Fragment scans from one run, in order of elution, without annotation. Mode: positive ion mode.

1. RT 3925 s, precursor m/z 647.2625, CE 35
289.1573	1
301.2017	1
327.2690	2
359.1124	1
461.2253	1
481.1196	2
492.7603	1
493.4146	3
614.4504	22
615.3214	100

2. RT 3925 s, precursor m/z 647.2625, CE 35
289.1973	1
301.1616	1
327.1497	2
481.1807	2
493.2090	4
615.3421	100
616.3022	32

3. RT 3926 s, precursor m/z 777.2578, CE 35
271.1802	100
313.1319	2
433.0707	8
475.1234	6
483.3354	1
501.1343	2
519.2613	73
529.3542	6
568.4092	2
651.3428	1
691.2355	6
759.1025	4

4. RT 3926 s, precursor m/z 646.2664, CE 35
326.1649	3
327.2322	2
358.0464	2
479.2407	2
480.2614	1
492.3437	3
613.2454	10
614.3040	100
627.4396	1
628.3254	1

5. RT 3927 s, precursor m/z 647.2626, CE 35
289.3290	1
301.2805	1
327.2684	2
359.1658	1
461.3397	1
481.3378	2
493.3099	4
614.4470	22
615.3276	100

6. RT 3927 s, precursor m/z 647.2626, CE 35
289.2584	1
301.1685	1
327.1918	2
359.2510	1
481.2201	2
493.2437	3
615.3159	100
616.3591	33

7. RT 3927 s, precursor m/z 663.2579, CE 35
287.1985	2
305.2637	3
497.2027	4
509.3806	2
586.5820	2
587.4643	13
603.4056	3
630.5280	25
631.3021	100
645.4089	3

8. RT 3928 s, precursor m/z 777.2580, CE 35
271.1410	100
313.1847	1
433.2096	6
475.1528	4
501.0895	3
519.1344	72
529.2922	5
561.1193	1
568.4676	2
647.2695	1
691.2787	5
733.4204	1
758.7310	1
759.5182	1

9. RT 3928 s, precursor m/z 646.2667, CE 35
326.2037	3
327.2729	2
358.0724	3
479.1727	2
480.3279	2
492.3170	2
613.4219	15
614.2980	100
627.3536	3
628.3544	2

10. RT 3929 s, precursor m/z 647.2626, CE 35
289.2237	1
327.2404	2
359.1562	2
461.1696	2
481.2908	2
493.3168	3
614.4791	23
615.3316	100

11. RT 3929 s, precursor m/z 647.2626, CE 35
289.2776	1
301.2143	1
327.1699	2
481.1844	2
493.2506	4
615.3364	100
616.3089	30

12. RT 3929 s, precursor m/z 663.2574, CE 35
287.2160	2
305.3411	2
497.2311	5
509.3514	2
586.7661	2
587.5027	13
603.2756	4
613.4033	1
630.5014	25
631.2919	100
644.3483	1
645.3976	4

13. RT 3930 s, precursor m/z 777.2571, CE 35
271.0740	100
313.1111	2
367.0473	1
379.2339	2
403.0779	2
433.1393	10
475.2178	4
501.1575	4
511.0850	1
519.2745	79
528.6953	1
529.3823	3
567.8713	1
568.5111	1
651.0524	1
691.2603	6
733.4089	1
759.0746	4

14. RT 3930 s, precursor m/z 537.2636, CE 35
215.1279	1
251.2572	2
267.2115	2
269.1975	1
327.1909	2
355.3010	10
373.2358	100
391.1869	4
519.2256	5

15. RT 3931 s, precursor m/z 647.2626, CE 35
289.3233	1
327.2182	2
359.2097	1
481.1829	2
493.3398	4
614.4604	23
615.3447	100

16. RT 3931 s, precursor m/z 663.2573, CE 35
287.2775	2
305.1883	4
497.1696	4
509.2856	1
586.5944	3
587.3622	13
603.5165	3
630.4443	19
631.2568	100
644.3187	1
645.3210	5

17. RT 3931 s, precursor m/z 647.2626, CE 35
289.2175	1
327.2109	2
359.1175	1
461.2578	1
481.2213	2
493.2215	4
494.2997	1
615.2869	100
616.3292	31

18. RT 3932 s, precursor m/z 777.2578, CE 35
271.0692	100
313.1665	2
345.2072	2
433.1514	6
475.1647	5
501.1672	2
511.2883	1
519.2277	72
529.1736	6
568.5021	2
569.4045	1
651.1509	2
691.2019	6
759.2983	4

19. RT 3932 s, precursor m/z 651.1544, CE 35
271.0904	100
313.0195	2
345.0360	1
403.1783	3
433.1646	5
475.1794	4
501.3153	2
519.2507	54
565.1729	6
617.4914	3
618.3355	11
619.4466	2
632.6728	3
633.5692	4

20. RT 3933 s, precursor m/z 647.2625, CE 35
289.2437	1
301.2815	2
327.2559	2
461.2867	1
481.3693	2
492.5307	1
493.3521	4
614.4595	20
615.3271	100

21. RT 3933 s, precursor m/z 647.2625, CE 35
289.1327	1
327.2128	2
481.2192	3
493.2020	3
615.2925	100
616.3383	34
629.3387	1

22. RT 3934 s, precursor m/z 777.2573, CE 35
224.9456	1
271.0706	100
313.2175	2
345.1390	1
367.1174	1
403.1562	1
433.1111	7
475.1373	6
501.2869	4
511.3060	1
519.1646	74
519.7682	1
529.2776	5
567.3806	2
568.2965	2
647.5673	1
651.0245	1
691.2534	9
744.8572	1
749.9053	1
759.0834	3
759.7580	1

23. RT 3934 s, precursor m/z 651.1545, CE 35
271.1453	100
403.1892	3
433.1580	7
475.1562	4
501.2007	1
519.1535	55
565.2630	6
607.3554	2
618.2425	10
619.4198	2
632.4613	2
633.3241	3

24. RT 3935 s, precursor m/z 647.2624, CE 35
301.2148	1
327.2471	1
481.2151	3
493.2632	3
614.4337	21
615.3192	100
629.3930	2

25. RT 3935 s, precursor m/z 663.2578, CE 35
287.1656	2
305.1532	4
497.3326	2
509.2418	2
587.2763	11
603.2996	4
613.3516	2
631.1783	100
644.7119	1
645.3928	3

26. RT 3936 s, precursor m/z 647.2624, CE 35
327.1942	2
461.3878	1
481.2906	2
493.2419	4
615.2997	100
616.2855	38
629.2078	2

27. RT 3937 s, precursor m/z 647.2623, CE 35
271.2021	1
301.2646	1
327.2828	2
481.2596	3
493.2451	5
614.4248	20
615.3397	100
628.1733	1
629.3734	3

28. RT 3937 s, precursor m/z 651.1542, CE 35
271.0775	100
313.2065	1
403.2816	3
433.1418	5
475.0445	2
501.2122	2
519.1900	59
565.2258	5
606.5809	2
618.3256	6
632.4737	3
633.3771	4

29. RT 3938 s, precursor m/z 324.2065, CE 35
212.1915	4
268.1688	100

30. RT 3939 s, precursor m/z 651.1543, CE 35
271.0667	100
403.3226	2
433.1091	4
475.1621	3
519.2308	64
565.2021	7
607.2990	1
618.3589	5
619.3419	1
632.3893	3
633.4764	4

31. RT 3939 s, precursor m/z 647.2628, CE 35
289.1570	1
327.2223	2
481.2865	3
493.2555	4
597.1996	1
614.3903	18
615.3162	100
628.4229	2
629.4296	3

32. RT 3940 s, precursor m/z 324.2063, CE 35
212.0570	3
268.1807	100

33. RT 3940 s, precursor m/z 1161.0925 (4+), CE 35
780.3271	7
837.4277	9
859.0463	13
878.6515	19
887.0924	48
923.6205	8
927.9387	10
937.0585	35
972.5681	10
973.1931	29
1056.0010	8
1134.9364	12
1266.4978	7
1349.1071	100
1349.9160	55
1385.5811	52
1434.4401	12
1435.4044	46
1436.1405	20
1485.2198	12
1486.1316	19
1599.8297	8

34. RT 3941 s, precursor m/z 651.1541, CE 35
271.0787	100
313.0793	1
403.1723	2
433.1260	5
475.1205	4
519.1487	59
565.0717	7
617.8564	1
618.4588	2
632.3837	3
633.4113	2

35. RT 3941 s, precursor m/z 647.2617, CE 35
301.2385	2
327.3068	2
358.3881	1
359.2049	1
461.3252	2
481.2797	4
493.2787	4
525.3115	1
614.5250	26
615.2968	100
628.5127	3
629.3527	3
631.3253	1

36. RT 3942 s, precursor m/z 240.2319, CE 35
71.0345	4
77.0551	1
79.0976	1
81.0703	16
83.0657	18
85.0722	10
95.0643	59
97.0238	5
99.0918	3
109.0900	72
123.0929	13
144.0223	2
165.1113	7
171.9560	1
181.1983	2
183.0698	100
184.0972	3
194.1497	2
199.0641	3
212.2026	7
222.1289	6
222.9236	1

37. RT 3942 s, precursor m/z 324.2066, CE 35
212.1516	3
268.1526	100

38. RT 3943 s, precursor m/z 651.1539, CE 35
271.1107	100
327.1598	1
403.2748	1
433.1111	6
475.3093	4
501.1226	2
519.1751	60
565.1682	5
607.2481	1
618.3483	2
632.3101	2
633.2476	3

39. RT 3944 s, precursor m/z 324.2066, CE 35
212.1292	3
268.1681	100

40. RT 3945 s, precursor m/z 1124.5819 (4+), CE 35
577.5239	5
599.5165	4
600.4789	6
656.8352	9
657.4550	17
678.5944	6
705.1738	12
713.6179	29
714.3843	21
976.7432	4
1024.1226	12
1024.8350	9
1379.0616	8
1393.5411	5
1426.8036	9
1427.8845	5
1429.2865	10
1486.5255	10
1503.7568	6
1535.1775	100
1536.0797	66
1536.8950	10

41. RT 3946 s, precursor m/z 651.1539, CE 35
271.0646	100
313.0466	2
403.3207	2
433.2162	5
475.1913	3
501.1882	1
519.1571	54
565.2343	4
606.5326	2
607.4003	1
618.3669	2
619.3228	1
632.2740	2
633.3718	3

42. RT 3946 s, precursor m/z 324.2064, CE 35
212.0465	3
268.1670	100

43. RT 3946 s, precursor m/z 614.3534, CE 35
265.0395	9
280.0928	15
297.3066	10
332.3543	10
358.2075	11
441.4037	33
450.3391	29
459.1603	10
471.8061	12
497.9019	10
527.5689	25
551.5657	19
557.6210	12
569.0901	13
570.6783	30
577.6613	14
578.7513	9
586.3471	12
590.7115	15
595.5969	92
596.3575	100
597.3791	35

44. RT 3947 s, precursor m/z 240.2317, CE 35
76.8826	1
79.0632	1
81.0321	17
83.0805	16
92.9334	1
95.0600	55
96.9467	4
99.0794	3
109.0183	83
123.0499	14
143.0462	1
144.1268	1
156.0480	1
182.9939	100
183.7834	2
193.9987	2
195.2090	2
197.9986	1
199.1092	4
222.0414	9

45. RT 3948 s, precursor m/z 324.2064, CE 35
212.1552	3
268.1733	100

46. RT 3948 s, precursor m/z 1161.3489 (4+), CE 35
686.2537	13
780.2197	16
836.8876	12
887.2294	11
922.4204	13
927.4241	9
936.9141	22
937.9092	16
972.8182	70
973.6926	42
1007.0610	10
1349.1255	35
1349.8254	100
1350.5131	17
1385.3716	45
1386.3180	17
1435.0721	32
1435.8185	11
1436.4918	10
1485.8043	21
1542.5704	11
1626.9537	15

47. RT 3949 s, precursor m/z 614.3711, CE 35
280.0646	26
382.4659	16
389.7352	16
442.3669	12
449.6813	30
469.4637	17
493.3824	12
498.9343	17
521.5563	14
528.1719	15
531.3559	15
533.5849	18
541.5413	28
548.3841	19
567.4319	12
570.0576	35
570.9201	25
578.5859	16
595.3870	59
596.3657	100
597.4670	22
605.3804	42

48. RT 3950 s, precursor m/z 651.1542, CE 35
271.1450	100
403.2241	2
433.1422	5
475.1693	3
501.1606	2
519.1266	61
565.1631	4
607.1917	1
618.1090	1
619.3499	1
632.4077	2
633.4108	3

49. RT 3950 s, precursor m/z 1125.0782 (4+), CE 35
542.9600	11
656.7928	49
703.8781	13
713.7311	10
714.6169	20
762.8763	12
870.6078	6
896.9039	5
917.5688	7
1000.6152	7
1023.9631	60
1078.3394	7
1092.5017	8
1097.5664	11
1379.1810	10
1427.0387	8
1428.6693	14
1534.7311	100
1535.5782	94
1536.3883	12
1737.9285	6
1957.2936	9

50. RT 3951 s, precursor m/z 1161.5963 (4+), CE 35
780.6576	21
781.5865	12
829.9663	14
836.5806	13
837.5354	24
880.2207	12
886.8562	27
887.6313	14
937.1555	11
972.8334	62
973.5850	29
1349.2355	100
1349.9884	67
1385.3239	40
1386.0720	25
1435.3717	65
1485.3431	46
1485.9530	16
1541.5638	15
1543.8221	12
1570.7559	11
1599.8331	19

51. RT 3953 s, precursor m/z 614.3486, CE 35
275.1442	14
397.1227	14
405.3907	11
441.2444	14
449.2053	14
493.5052	13
510.9173	17
528.6376	17
533.1628	19
539.4436	16
568.7115	12
571.6758	22
577.1115	15
578.1754	22
579.0676	19
585.4021	19
586.2745	16
588.9276	17
595.5963	38
596.2705	100
597.3375	62
605.2719	11

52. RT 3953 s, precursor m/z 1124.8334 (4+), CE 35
600.3921	16
656.8881	11
657.5330	11
705.0806	11
714.1152	51
870.3384	8
871.9055	6
953.6864	4
977.6553	10
1024.4795	54
1062.9282	8
1088.9999	4
1379.2029	15
1380.0123	7
1426.7001	15
1427.6067	16
1429.8768	9
1535.6340	100
1536.4275	53
1537.3615	4
1694.0481	4
1744.1858	5

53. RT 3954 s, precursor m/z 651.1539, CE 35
271.1172	100
403.2391	2
433.2700	5
475.2958	4
501.2386	2
519.1480	55
565.1981	6
618.3307	1
619.2725	1
632.6379	2
633.3183	2

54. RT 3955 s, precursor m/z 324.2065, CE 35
212.1296	3
268.1970	100

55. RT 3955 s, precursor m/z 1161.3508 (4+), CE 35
773.4553	13
823.8992	15
838.0214	14
879.8669	10
887.2106	29
937.0591	22
937.9896	16
949.9485	11
972.9137	16
973.8130	39
1134.7750	11
1143.5388	11
1348.7760	26
1349.4362	100
1350.0770	41
1385.6537	41
1386.4121	19
1435.1448	40
1435.8470	29
1542.5795	26
1543.4946	11
1692.6998	15

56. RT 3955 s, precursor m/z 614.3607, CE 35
309.3157	17
316.2413	15
345.1588	11
361.3320	23
417.3444	10
426.1818	21
451.1658	10
475.2056	14
504.4603	9
509.6740	11
519.4566	12
526.2291	21
533.2736	18
535.6215	33
548.8884	18
553.5002	31
563.8079	14
595.5901	84
596.4247	100
597.4075	23
598.8534	15
605.1560	16

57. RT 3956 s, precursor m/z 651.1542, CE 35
271.0633	100
403.1761	3
433.0850	5
475.1991	4
501.1904	1
519.2103	62
565.1763	7
607.3422	1
618.3544	1
632.2675	2
633.3307	5

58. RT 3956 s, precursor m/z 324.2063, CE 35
212.1088	3
268.1805	100

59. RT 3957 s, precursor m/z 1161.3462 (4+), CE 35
780.4639	14
821.6660	16
836.7999	22
859.3915	13
887.5699	22
916.5504	33
923.3765	24
937.4526	54
938.1986	23
965.1274	15
973.4536	24
974.1589	19
1113.1267	19
1340.3564	15
1349.0927	100
1350.0677	37
1385.1121	37
1386.3041	13
1435.1432	64
1436.0604	49
1485.8981	33
1542.2826	21

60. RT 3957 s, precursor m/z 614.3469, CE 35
271.9613	13
345.9598	12
367.2106	11
460.3589	10
485.5541	12
510.2785	11
517.0237	11
521.2873	33
526.1841	11
529.4061	11
534.1304	13
537.8159	16
556.5421	15
569.5456	23
571.0637	10
582.4843	10
588.0050	11
591.1145	14
591.7779	26
595.9106	100
596.6311	42
598.5683	16

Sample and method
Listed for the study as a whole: Petroselinum crispum, blank sample
Instrument: LTQ-FT (Thermo Fisher Scientific)
Run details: cultivar: Paramount; treatment: cultivation shelf grown, 15N labeled; organism: Petroselinum crispum; tissue: shoot
Title: LC-MS analysis of parsley
Repository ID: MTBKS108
